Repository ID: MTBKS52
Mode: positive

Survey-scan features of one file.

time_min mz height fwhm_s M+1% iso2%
15.72 165.994 2.6e1 3 - -
15.72 588.560 1.9e1 5 - -
15.72 533.496 1.4e1 4 - -
15.72 488.425 6.1e0 2 - -
15.73 142.994 2.5e1 17 - -
15.73 224.999 1.4e1 4 - -
15.73 635.639 1.3e1 4 - -
15.73 113.513 6.1e0 3 - -
15.74 562.542 2.7e1 3 - -
15.75 622.629 2.6e1 2 - -
15.75 582.605 2.2e1 4 - -
15.75 611.611 1.2e1 4 - -
15.75 688.677 1.0e1 3 - -
15.76 624.646 2.3e1 7 - -
15.76 498.516 1.8e1 6 - -
15.76 603.568 1.5e1 9 - -
15.76 136.026 1.2e1 4 - -
15.77 553.553 2.1e1 12 - -
15.77 679.715 6.1e0 4 - -
15.78 185.988 1.2e1 4 - -
15.78 399.317 1.0e1 6 - -
15.78 302.904 8.1e0 4 - -
15.79 186.987 3.2e1 3 - -
15.79 574.536 2.6e1 7 - -
15.79 492.458 1.3e1 4 - -
15.79 714.688 1.0e1 6 - -
15.80 582.592 2.6e1 4 - -
15.80 632.620 2.3e1 14 - -
15.80 634.631 2.1e1 6 - -
15.80 617.586 1.3e1 4 - -
15.80 540.548 2.5e1 4 - -
15.80 602.576 2.3e1 5 - -
15.80 156.997 1.2e1 4 - -
15.80 647.637 1.2e1 7 - -
15.80 716.691 6.7e0 5 - -
15.81 565.555 2.4e1 6 - -
15.81 137.967 2.2e1 7 - -
15.81 520.490 1.7e1 9 - -
15.81 506.482 1.5e1 2 - -
15.81 157.087 1.1e1 7 - -
15.82 612.547 1.1e1 3 - -
15.82 149.021 1.0e1 6 - -
15.83 245.884 3.4e1 11 - -
15.83 622.638 2.7e1 4 - -
15.83 583.600 1.4e1 5 - -
15.83 563.530 1.4e1 3 - -
15.83 354.944 8.4e0 7 - -
15.84 576.561 2.9e1 4 - -
15.84 567.572 2.3e1 4 - -
15.84 217.108 1.5e1 5 - -
15.84 633.628 1.5e1 7 - -
15.84 544.481 1.1e1 10 - -
15.85 339.349 2.2e1 4 - -
15.85 113.965 2.0e1 4 - -
15.85 704.691 1.1e1 4 - -
15.86 648.638 3.1e1 4 - -
15.86 540.557 2.8e1 8 - -
15.86 588.553 2.6e1 7 - -
15.86 928.274 1.3e1 6 - -
15.86 690.679 1.3e1 5 - -
15.86 670.638 1.2e1 4 - -
15.86 500.521 7.5e0 6 - -
15.86 146.980 3.4e1 4 - -
15.86 650.664 2.4e1 5 - -
15.86 630.606 2.1e1 10 - -
15.86 183.968 1.3e1 9 - -
15.86 163.989 1.0e1 6 - -
15.87 453.799 2.7e1 10 - -
15.87 285.910 1.0e1 3 - -
15.88 620.616 3.2e1 8 - -
15.88 642.602 1.4e1 4 - -
15.88 100.958 1.3e1 7 - -
15.89 560.524 2.3e1 7 - -
15.89 715.210 1.7e1 5 - -
15.89 137.970 1.5e1 5 - -
15.89 631.583 1.0e1 3 - -
15.89 215.130 1.0e1 4 - -
15.90 606.608 3.4e1 8 - -
15.90 634.619 2.8e1 8 - -
15.90 486.489 8.1e0 2 - -
15.91 145.958 3.5e1 22 - -
15.91 526.534 3.4e1 4 - -
15.91 618.598 3.3e1 8 - -
15.91 596.619 2.5e1 6 - -
15.91 549.521 1.3e1 4 - -
15.91 450.383 7.1e0 4 - -
15.91 674.657 2.6e1 4 - -
15.91 138.975 1.6e1 6 - -
15.91 510.506 1.4e1 5 - -
15.91 215.140 1.3e1 4 - -
15.91 532.506 1.2e1 7 - -
15.92 664.665 2.1e1 5 - -
15.92 101.510 2.1e1 7 - -
15.92 112.087 1.0e1 4 - -
15.92 147.950 9.7e0 3 - -
15.93 572.511 1.8e1 5 - -
15.93 506.473 1.6e1 6 - -
15.93 663.662 1.5e1 5 - -
15.93 391.291 1.4e1 4 - -
15.93 399.299 1.1e1 3 - -
15.93 698.667 8.1e0 3 - -
15.94 524.524 3.0e1 15 - -
15.94 632.617 2.9e1 9 - -
15.94 616.585 2.7e1 17 - -
15.94 638.661 2.3e1 5 - -
15.94 114.017 1.4e1 4 - -
15.94 443.334 1.2e1 3 - -
15.95 569.602 1.8e1 3 - -
15.95 684.639 1.1e1 12 - -
15.95 339.345 1.0e1 4 - -
15.96 659.641 1.2e1 3 - -
15.96 185.989 8.1e0 4 - -
15.97 634.630 2.3e1 4 - -
15.97 498.509 2.0e1 6 - -
15.97 534.502 1.9e1 10 - -
15.97 551.548 1.8e1 4 - -
15.97 115.966 1.8e1 9 - -
15.97 105.961 1.4e1 6 - -
15.97 568.578 3.1e1 6 - -
15.97 562.533 3.1e1 10 - -
15.97 245.888 2.8e1 5 - -
15.97 660.650 1.9e1 4 - -
15.97 140.962 1.7e1 4 - -
15.97 217.112 1.3e1 3 - -
15.97 665.702 9.7e0 4 - -
15.98 610.633 2.7e1 5 - -
15.98 605.594 2.2e1 6 - -
15.98 113.968 2.1e1 22 - -
15.98 558.507 1.2e1 9 - -
15.98 101.968 8.7e0 9 - -
15.98 671.667 8.1e0 4 - -
15.99 146.986 3.5e1 3 - -
15.99 662.646 2.4e1 10 - -
16.00 496.480 1.9e1 10 - -
16.00 113.518 1.1e1 5 - -
16.00 157.084 8.1e0 5 - -
16.01 602.585 3.1e1 4 - -
16.01 526.538 2.2e1 5 - -
16.01 512.521 2.1e1 9 - -
16.01 182.194 1.7e1 3 - -
16.01 293.286 1.4e1 4 - -
16.02 648.650 2.3e1 5 - -
16.02 522.499 2.2e1 3 - -
16.02 546.511 2.0e1 5 - -
16.02 674.676 1.6e1 5 - -
16.02 609.618 1.5e1 7 - -
16.02 163.996 9.1e0 5 - -
16.02 111.856 6.1e0 5 - -
16.02 652.661 1.8e1 3 - -
16.03 568.585 3.4e1 7 - -
16.03 595.597 1.8e1 7 - -
16.03 136.025 1.5e1 16 - -
16.03 516.453 9.1e0 5 - -
16.03 102.088 8.1e0 7 - -
16.04 165.992 1.7e1 5 - -
16.04 555.572 1.7e1 3 - -
16.04 676.664 1.4e1 3 - -
16.05 622.629 3.2e1 4 - -
16.05 652.674 1.7e1 4 - -
16.05 101.513 1.5e1 5 - -
16.05 483.468 6.1e0 4 - -
16.05 271.166 4.1e0 4 - -
16.06 103.957 2.5e1 25 - -
16.06 596.637 2.1e1 5 - -
16.06 185.992 1.0e1 3 - -
16.07 494.815 2.1e1 9 - -
16.07 557.505 8.1e0 4 - -
16.08 537.523 1.5e1 10 - -
16.08 582.604 3.0e1 5 - -
16.08 526.529 2.6e1 5 - -
16.08 674.663 1.8e1 6 - -
16.08 525.535 1.4e1 5 - -
16.08 687.663 1.0e1 6 - -
16.09 927.252 2.2e1 10 68 -
16.09 672.664 1.7e1 7 - -
16.09 623.626 1.5e1 5 - -
16.09 494.481 1.3e1 5 - -
16.09 549.520 1.2e1 6 - -
16.10 102.131 3.1e1 14 - -
16.10 284.914 2.8e1 4 - -
16.10 100.013 2.6e1 5 - -
16.10 574.532 2.6e1 9 - -
16.10 273.170 2.1e1 7 - -
16.10 515.517 9.1e0 7 - -
16.11 554.566 3.1e1 6 - -
16.11 676.678 1.8e1 3 - -
16.11 286.913 1.7e1 6 - -
16.11 679.710 1.3e1 4 - -
16.12 284.920 2.4e1 6 - -
16.12 664.679 2.2e1 7 - -
16.12 522.502 2.1e1 4 - -
16.12 245.893 1.9e1 5 - -
16.12 563.538 1.6e1 8 - -
16.12 600.570 1.3e1 4 - -
16.12 928.261 6.1e0 5 - -
16.13 593.594 2.4e1 4 - -
16.13 660.642 2.4e1 6 - -
16.13 684.648 1.4e1 5 - -
16.13 171.152 1.1e1 5 - -
16.13 100.961 9.1e0 5 - -
